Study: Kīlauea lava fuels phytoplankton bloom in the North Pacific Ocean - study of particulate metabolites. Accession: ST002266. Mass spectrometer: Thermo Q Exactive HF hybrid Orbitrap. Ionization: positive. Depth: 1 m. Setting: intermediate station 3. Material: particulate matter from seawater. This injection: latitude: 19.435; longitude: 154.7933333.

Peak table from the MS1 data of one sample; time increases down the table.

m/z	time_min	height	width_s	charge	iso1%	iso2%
216.0956	1.50	1.6e5	19	-	-	-
182.0673	1.50	9.9e4	3	-	-	-
204.1363	1.50	5.0e4	3	-	-	-
241.1183	1.50	4.5e4	2	-	-	-
156.9661	1.50	9.6e4	179	-	-	-
141.9834	1.50	5.9e4	1	-	-	-
96.9614	1.50	4.2e4	8	-	-	-
97.0289	1.50	4.1e4	30	-	-	-
151.0754	1.51	5.3e4	77	-	-	-
170.0812	1.51	4.1e4	3	-	-	-
111.0920	1.51	3.8e4	20	-	-	-
163.0117	1.51	3.8e4	3	-	-	-
94.5464	1.51	2.3e5	6	-	-	-
127.0392	1.51	4.4e4	19	-	-	-
262.9129	1.51	4.0e4	33	-	-	-
110.5221	1.52	1.7e5	4	-	-	-
248.1316	1.52	7.7e4	5	-	-	-
159.9638	1.52	5.2e4	14	-	-	-
200.9912	1.52	4.9e4	8	-	-	-
173.9584	1.52	4.2e4	17	-	-	-
213.1849	1.52	3.9e4	51	-	-	-
181.1274	1.52	5.5e5	2	1	10	-
253.1184	1.52	1.1e5	3	-	-	-
164.1009	1.52	9.2e4	3	-	-	-
141.9834	1.52	6.9e4	1	-	-	-
138.0883	1.53	7.7e4	2	-	-	-
279.1341	1.53	5.5e4	3	-	-	-
112.0761	1.53	5.0e4	40	-	-	-
180.1210	1.53	4.1e4	2	-	-	-
195.1381	1.53	3.6e4	5	-	-	-
169.1274	1.53	8.8e4	2	-	-	-
252.6463	1.53	7.0e4	4	-	-	-
226.1368	1.53	4.8e4	5	-	-	-
203.0916	1.54	4.9e4	2	-	-	-
223.1077	1.56	1.7e5	3	-	-	-
151.0615	1.56	8.0e4	2	-	-	-
141.9834	1.56	6.9e4	4	-	-	-
167.0699	1.56	4.5e4	5	-	-	-
194.0675	1.56	4.2e4	2	-	-	-
223.0635	1.56	3.6e4	5	-	-	-
196.0830	1.56	3.9e5	3	-	-	-
110.5220	1.56	1.8e5	3	-	-	-
299.1603	1.56	1.1e5	3	-	-	-
286.1280	1.56	7.1e4	6	-	-	-
197.1537	1.56	3.8e4	118	-	-	-
173.9568	1.56	3.7e4	2	-	-	-
171.0992	1.57	2.3e5	5	-	-	-
174.9567	1.57	9.9e4	112	-	-	-
181.0859	1.57	4.1e4	10	-	-	-
155.9746	1.57	3.8e4	10	-	-	-
192.8454	1.57	3.6e4	24	-	-	-
170.9937	1.57	4.0e4	24	-	-	-
195.1381	1.57	3.8e4	47	-	-	-
280.1292	1.58	6.7e4	3	-	-	-
222.5901	1.58	5.9e4	21	-	-	-
167.0689	1.58	3.8e4	6	-	-	-
110.5220	1.58	1.8e5	3	-	-	-
167.1067	1.58	1.1e5	94	-	-	-
176.9720	1.59	4.8e5	177	-	-	-
126.9722	1.59	1.2e5	194	-	-	-
125.9612	1.59	3.8e4	49	-	-	-
141.9835	1.60	6.9e4	2	-	-	-
213.2832	1.60	5.1e4	5	-	-	-
214.9006	1.60	4.9e4	5	-	-	-
297.1810	1.60	4.8e4	1	-	-	-
302.2070	1.60	3.6e4	3	-	-	-
112.9672	1.60	7.2e4	189	-	-	-
160.0228	1.60	6.9e4	5	-	-	-
104.1074	1.60	3.8e4	11	-	-	-
126.0055	1.60	3.7e4	3	-	-	-
128.9510	1.61	5.8e5	263	-	-	-
94.5462	1.61	2.4e5	11	-	-	-
200.0334	1.61	3.7e4	2	-	-	-
174.9535	1.62	2.9e5	419	-	-	-
146.9614	1.62	1.3e5	158	-	-	-
195.1017	1.62	4.9e4	59	-	-	-
163.0424	1.62	4.6e4	3	-	-	-
114.9674	1.62	5.7e4	139	-	-	-
185.9420	1.62	3.6e4	6	-	-	-
103.0323	1.62	3.5e4	3	-	-	-
328.2331	1.63	4.5e5	3	1	18	-
231.1704	1.63	2.1e5	4	-	-	-
321.1312	1.63	5.3e4	3	-	-	-
107.0496	1.63	3.5e4	11	-	-	-
194.0674	1.63	2.3e5	3	-	-	-
189.9591	1.63	1.5e5	170	-	-	-
95.5460	1.63	5.3e4	22	-	-	-
183.1380	1.63	4.0e4	73	-	-	-
100.0333	1.63	3.9e4	5	-	-	-
101.0534	1.63	3.8e4	7	-	-	-
141.9835	1.64	7.6e4	3	-	-	-
167.9820	1.64	3.5e4	3	-	-	-
298.1109	1.64	5.6e4	3	-	-	-
125.9644	1.64	4.0e4	135	-	-	-
298.0422	1.64	3.7e4	13	-	-	-
236.1723	1.65	1.2e5	5	-	-	-
299.1603	1.65	7.2e4	3	-	-	-
191.9561	1.65	5.7e4	92	-	-	-
200.9910	1.65	4.6e4	4	-	-	-
181.0856	1.65	3.7e4	2	-	-	-
167.0702	1.65	3.9e4	7	-	-	-
360.2228	1.66	7.7e4	5	-	-	-
159.9645	1.66	5.2e4	31	-	-	-
230.0847	1.66	3.6e4	13	-	-	-
235.6706	1.66	4.5e5	5	-	-	-
403.1536	1.66	9.5e4	3	-	-	-
94.5462	1.67	2.4e5	10	-	-	-
237.1234	1.67	1.2e5	4	-	-	-
294.1448	1.67	7.0e4	4	-	-	-
314.1810	1.68	1.9e5	3	-	-	-
223.0966	1.68	1.4e5	169	-	-	-
319.1364	1.68	1.1e5	3	-	-	-
297.1545	1.68	6.5e4	3	-	-	-
342.2123	1.68	4.4e4	3	-	-	-
179.0637	1.68	4.2e4	12	-	-	-
141.9835	1.68	6.5e4	3	-	-	-
180.5745	1.68	6.4e4	3	-	-	-
360.2131	1.68	4.2e4	2	-	-	-
126.0055	1.68	3.7e4	9	-	-	-
170.9610	1.69	6.4e4	280	-	-	-
172.1526	1.69	3.5e4	49	-	-	-
302.1962	1.69	1.3e5	3	-	-	-
159.9619	1.69	4.0e4	17	-	-	-
98.0141	1.69	3.8e4	43	-	-	-
267.1340	1.70	5.8e4	3	-	-	-
213.1097	1.70	5.8e4	4	-	-	-
145.0001	1.70	8.1e4	159	-	-	-
156.1020	1.70	4.9e4	5	-	-	-
173.9594	1.70	4.7e4	15	-	-	-
141.9834	1.71	6.9e4	2	-	-	-
113.0171	1.71	3.7e4	10	-	-	-
197.1223	1.71	4.8e4	3	-	-	-
217.9539	1.71	3.9e4	61	-	-	-
169.0089	1.71	3.6e4	16	-	-	-
196.1160	1.72	6.1e4	2	-	-	-
128.0708	1.72	5.5e4	9	-	-	-
180.5745	1.72	5.3e4	4	-	-	-
222.9197	1.72	3.8e4	9	-	-	-
195.1098	1.72	3.6e4	2	-	-	-
245.1360	1.73	5.3e4	6	-	-	-
429.2712	1.74	6.0e4	3	-	-	-
114.4977	1.74	4.4e4	12	-	-	-
345.1415	1.74	3.8e4	3	-	-	-
328.1603	1.75	4.6e4	5	-	-	-
230.1400	1.75	3.6e4	4	-	-	-
134.0635	1.76	1.6e5	5	-	-	-
281.1497	1.76	1.2e5	4	-	-	-
181.0856	1.76	4.2e4	3	-	-	-
154.9670	1.76	3.6e4	45	-	-	-
114.0737	1.76	2.3e5	4	-	-	-
167.0702	1.76	4.1e4	4	-	-	-
215.1254	1.77	4.2e5	5	1	11	-
193.1436	1.77	6.7e4	5	-	-	-
184.9857	1.78	1.7e5	162	-	-	-
314.2075	1.78	5.2e4	3	-	-	-
111.5222	1.78	5.1e4	30	-	-	-
186.9564	1.79	4.1e5	196	-	-	-
180.5747	1.79	5.8e4	4	-	-	-
119.0360	1.79	3.5e4	26	-	-	-
218.1392	1.79	4.9e4	3	-	-	-
295.1290	1.80	9.9e4	5	-	-	-
200.9909	1.80	4.6e4	10	-	-	-
158.1540	1.80	4.0e4	116	-	-	-
94.5462	1.83	1.9e5	8	-	-	-
245.6550	1.83	4.2e4	3	-	-	-
99.0139	1.84	7.7e4	3	-	-	-
180.5741	1.84	5.8e4	7	-	-	-
148.5225	1.84	5.1e4	75	-	-	-
235.6706	1.85	3.4e5	4	2	29	-
230.0847	1.85	4.1e4	50	-	-	-
113.0359	1.85	3.7e4	9	-	-	-
99.0140	1.86	8.0e4	3	-	-	-
185.9420	1.86	3.7e4	14	-	-	-
200.9912	1.87	5.5e4	4	-	-	-
303.8839	1.87	1.0e5	152	-	-	-
385.1106	1.88	2.3e5	3	-	-	-
407.0925	1.88	7.0e4	3	-	-	-
111.5222	1.88	4.9e4	7	-	-	-
222.5918	1.88	4.5e4	6	-	-	-
259.1000	1.88	4.8e4	3	-	-	-
141.9835	1.90	8.1e4	17	-	-	-
214.0641	1.90	5.6e4	26	-	-	-
298.0421	1.90	4.1e4	17	-	-	-
172.9962	1.90	3.8e4	11	-	-	-
208.5751	1.91	3.7e4	25	-	-	-
216.0962	1.91	1.4e5	27	-	-	-
260.6602	1.92	1.1e5	4	2	33	-
248.0508	1.92	8.0e4	184	-	-	-
160.0229	1.92	6.6e4	23	-	-	-
214.1153	1.92	6.0e4	48	-	-	-
161.0057	1.92	4.1e4	26	-	-	-
94.5464	1.92	1.7e5	8	-	-	-
180.5746	1.92	5.6e4	7	-	-	-
200.9910	1.92	3.9e4	2	-	-	-
200.9724	1.93	1.6e5	195	-	-	-
153.0547	1.93	5.8e4	8	-	-	-
230.0981	1.93	6.4e4	3	-	-	-
179.0864	1.93	3.7e4	3	-	-	-
192.0928	1.94	1.1e5	3	-	-	-
209.1195	1.94	9.7e4	3	-	-	-
147.0664	1.94	4.5e4	3	-	-	-
240.1525	1.94	4.2e4	6	-	-	-
227.0792	1.94	1.3e5	3	-	-	-
144.0808	1.94	7.6e4	3	-	-	-
130.0653	1.94	5.6e4	6	-	-	-
132.0809	1.94	5.3e4	3	-	-	-
289.0497	1.94	4.2e4	3	-	-	-
162.1106	1.94	3.6e4	2	-	-	-
99.0142	1.95	8.4e4	7	-	-	-
159.0917	1.95	6.8e4	3	-	-	-
218.1390	1.95	4.9e4	3	-	-	-
146.0601	1.96	1.2e5	3	-	-	-
200.9906	1.96	4.0e4	2	-	-	-
227.1754	1.96	7.0e4	4	-	-	-
100.0333	1.97	4.0e4	57	-	-	-
222.5917	1.97	5.0e4	2	-	-	-
198.0011	1.97	3.5e4	6	-	-	-
213.2833	1.98	4.7e4	7	-	-	-
94.5463	1.98	1.8e5	5	-	-	-
249.6737	1.98	1.2e5	4	-	-	-
214.9004	1.98	4.7e4	15	-	-	-
200.9908	1.98	4.4e4	2	-	-	-
111.0206	1.99	5.1e5	66	-	-	-
180.5743	1.99	4.0e4	5	-	-	-
131.9744	2.00	8.5e5	187	-	-	-
361.1983	2.00	3.8e4	3	-	-	-
181.1028	2.01	3.8e4	3	-	-	-
159.9649	2.01	5.1e4	97	-	-	-
246.1701	2.02	5.6e4	6	-	-	-
180.5746	2.02	4.9e4	4	-	-	-
111.5220	2.04	3.9e4	3	-	-	-
167.0703	2.04	3.7e4	12	-	-	-
169.1015	2.05	4.0e4	1	-	-	-
150.0852	2.05	1.8e5	3	-	-	-
190.0777	2.05	4.6e4	3	-	-	-
167.0339	2.05	3.9e4	7	-	-	-
168.0958	2.06	1.8e5	3	-	-	-
247.1667	2.06	4.0e4	22	-	-	-
141.0546	2.06	3.8e4	36	-	-	-
246.0075	2.06	3.7e4	2	-	-	-
99.0142	2.07	9.2e4	11	-	-	-
169.0859	2.07	7.6e4	80	-	-	-
141.9834	2.08	7.4e4	5	-	-	-
171.1015	2.08	6.5e4	4	-	-	-
180.5745	2.08	3.9e4	3	-	-	-
94.5461	2.09	1.7e5	3	-	-	-
216.0963	2.09	1.4e5	5	-	-	-
349.1835	2.09	5.5e5	4	1	17	-
327.2015	2.10	7.5e5	3	1	17	-
124.0414	2.10	4.2e5	11	-	-	-
372.2595	2.10	3.1e5	3	1	16	-
172.9775	2.10	6.6e4	137	-	-	-
151.9786	2.10	3.7e4	126	-	-	-
365.1574	2.10	5.6e4	3	-	-	-
173.9596	2.10	4.1e4	32	-	-	-
141.9835	2.11	7.9e4	5	-	-	-
346.2325	2.11	5.8e4	3	-	-	-
167.0703	2.12	3.7e4	12	-	-	-
314.0919	2.12	7.0e4	3	-	-	-
298.0970	2.13	1.9e5	3	-	-	-
114.9645	2.13	6.2e4	165	-	-	-
115.9644	2.13	1.9e5	158	-	-	-
183.0630	2.13	3.7e4	3	-	-	-
136.0758	2.14	5.2e4	17	-	-	-
404.2493	2.14	5.0e4	6	-	-	-
218.1394	2.14	4.6e4	3	-	-	-
126.9556	2.14	4.6e4	150	-	-	-
180.5747	2.14	4.4e4	4	-	-	-
94.5463	2.14	1.9e5	8	-	-	-
216.0946	2.15	1.2e5	6	-	-	-
200.9911	2.16	4.4e4	6	-	-	-
245.1861	2.16	4.4e4	4	-	-	-
214.9005	2.17	4.4e4	10	-	-	-
213.2831	2.17	4.4e4	10	-	-	-
358.2073	2.17	1.9e5	3	1	18	-
363.1626	2.17	3.7e4	3	-	-	-
282.1158	2.18	4.4e4	3	-	-	-
186.9810	2.18	6.5e4	134	-	-	-
141.9834	2.19	7.8e4	1	-	-	-
111.5222	2.19	4.7e4	6	-	-	-
113.0359	2.19	3.7e4	24	-	-	-
176.9523	2.19	4.1e4	17	-	-	-
108.5179	2.19	3.8e4	40	-	-	-
227.1754	2.20	5.9e5	4	1	12	-
249.1574	2.20	5.1e4	4	-	-	-
214.0639	2.20	4.8e4	16	-	-	-
298.0421	2.20	3.5e4	14	-	-	-
99.0141	2.20	7.5e4	4	-	-	-
200.9906	2.20	4.0e4	4	-	-	-
180.5744	2.20	3.9e4	7	-	-	-
216.0962	2.22	1.3e5	7	-	-	-
171.1016	2.22	6.6e4	8	-	-	-
284.1494	2.22	4.9e4	3	-	-	-
265.1548	2.23	4.1e4	3	-	-	-
249.6737	2.24	8.0e4	4	-	-	-
141.9836	2.24	7.5e4	5	-	-	-
95.0860	2.25	2.0e5	22	-	-	-
200.9913	2.25	5.4e4	8	-	-	-
111.5222	2.25	4.6e4	5	-	-	-
160.9871	2.25	4.0e4	21	-	-	-
94.5461	2.25	1.9e5	6	-	-	-
158.1177	2.25	1.3e5	8	-	-	-
113.0171	2.25	3.6e4	15	-	-	-
99.0141	2.26	7.4e4	2	-	-	-
171.1016	2.26	6.4e4	3	-	-	-
354.0890	2.26	3.7e4	12	-	-	-
116.9722	2.28	7.6e4	128	-	-	-
372.1868	2.28	6.4e4	5	-	-	-
208.5751	2.28	3.9e4	7	-	-	-
172.9963	2.28	3.6e4	3	-	-	-
124.0416	2.28	3.8e5	4	-	-	-
141.9835	2.30	7.9e4	3	-	-	-
128.1072	2.30	9.2e4	4	-	-	-
174.1126	2.31	1.3e5	4	-	-	-
156.1020	2.31	9.7e4	4	-	-	-
196.0946	2.31	5.0e4	3	-	-	-
219.1705	2.31	4.1e4	4	-	-	-
171.1015	2.31	7.6e4	2	-	-	-
172.9961	2.32	3.8e4	5	-	-	-
111.0921	2.32	3.6e4	37	-	-	-
189.0597	2.33	4.1e4	22	-	-	-
245.1861	2.34	1.8e5	4	-	-	-
174.0696	2.35	9.2e4	3	-	-	-
189.9799	2.35	8.3e4	212	-	-	-
222.5906	2.35	8.1e4	10	-	-	-
124.0414	2.35	3.8e5	6	-	-	-
214.0697	2.35	8.4e4	6	-	-	-
141.9834	2.35	8.1e4	5	-	-	-
275.8890	2.35	7.1e4	3	-	-	-
97.0081	2.35	5.9e4	129	-	-	-
214.0641	2.35	4.7e4	6	-	-	-
117.0670	2.35	4.5e4	3	-	-	-
115.0950	2.35	4.1e4	120	-	-	-
228.0690	2.36	4.9e5	258	-	-	-
139.9880	2.36	2.7e5	347	-	-	-
148.5719	2.36	9.5e4	3	-	-	-
245.1587	2.36	9.4e4	4	-	-	-
118.0733	2.36	8.8e4	3	-	-	-
378.2148	2.36	6.4e4	3	-	-	-
181.1274	2.36	5.9e4	3	-	-	-
111.5222	2.36	5.2e4	14	-	-	-
134.0935	2.36	2.9e5	3	1	12	-
146.0919	2.36	1.1e5	4	-	-	-
147.6417	2.36	9.8e4	2	-	-	-
133.0857	2.36	5.1e4	4	-	-	-
96.9614	2.36	4.8e4	7	-	-	-
119.0795	2.36	4.6e4	2	-	-	-
213.2833	2.36	4.1e4	3	-	-	-
119.0705	2.36	3.8e4	3	-	-	-
121.0952	2.37	1.3e5	4	-	-	-
97.5149	2.37	9.6e4	147	-	-	-
191.9781	2.37	4.2e4	113	-	-	-
139.9633	2.37	3.5e4	63	-	-	-
164.1263	2.37	8.4e5	3	-	-	-
146.0934	2.37	2.4e5	3	-	-	-
222.5920	2.37	7.5e4	6	-	-	-
200.9905	2.37	5.4e4	4	-	-	-
167.1392	2.38	5.4e4	4	-	-	-
154.0362	2.38	3.9e4	5	-	-	-
103.0507	2.38	3.7e4	60	-	-	-
92.5228	2.39	6.6e4	36	-	-	-
151.0915	2.39	8.1e4	4	-	-	-
205.1912	2.39	4.1e4	2	-	-	-
160.1333	2.40	1.9e5	3	-	-	-
197.0970	2.40	7.0e4	4	-	-	-
167.0701	2.40	3.6e4	8	-	-	-
142.1228	2.40	1.1e5	4	-	-	-
171.1014	2.40	5.3e4	3	-	-	-
182.1153	2.41	3.7e4	3	-	-	-
133.9270	2.41	3.7e4	74	-	-	-
295.1654	2.44	6.6e4	4	-	-	-
111.0206	2.45	4.9e5	17	-	-	-
124.0414	2.46	3.5e5	5	1	7	-
141.9834	2.46	7.4e4	5	-	-	-
190.0724	2.47	1.5e5	4	-	-	-
317.0912	2.47	3.6e4	4	-	-	-
94.5459	2.47	1.6e5	3	-	-	-
265.1548	2.47	8.8e4	4	-	-	-
180.5747	2.47	5.9e4	12	-	-	-
173.9597	2.47	4.1e4	10	-	-	-
124.0414	2.49	3.6e5	6	-	-	-
216.0962	2.49	1.7e5	20	-	-	-
200.9907	2.50	4.2e4	3	-	-	-
94.5461	2.50	1.4e5	19	-	-	-
161.9696	2.50	3.5e4	7	-	-	-
122.0195	2.51	2.9e5	166	-	-	-
141.9834	2.51	6.9e4	3	-	-	-
180.5745	2.51	5.2e4	4	-	-	-
171.1016	2.51	6.3e4	5	-	-	-
213.9248	2.51	5.2e4	16	-	-	-
217.1072	2.51	4.0e4	23	-	-	-
214.2530	2.51	3.6e4	5	-	-	-
99.0142	2.52	9.7e4	18	-	-	-
200.9912	2.52	4.4e4	6	-	-	-
167.0703	2.52	3.7e4	15	-	-	-
195.1018	2.54	4.3e4	68	-	-	-
110.5221	2.55	2.0e5	88	-	-	-
111.9687	2.55	1.7e5	192	-	-	-
99.5316	2.56	4.3e5	228	-	-	-
340.0721	2.56	3.7e4	17	-	-	-
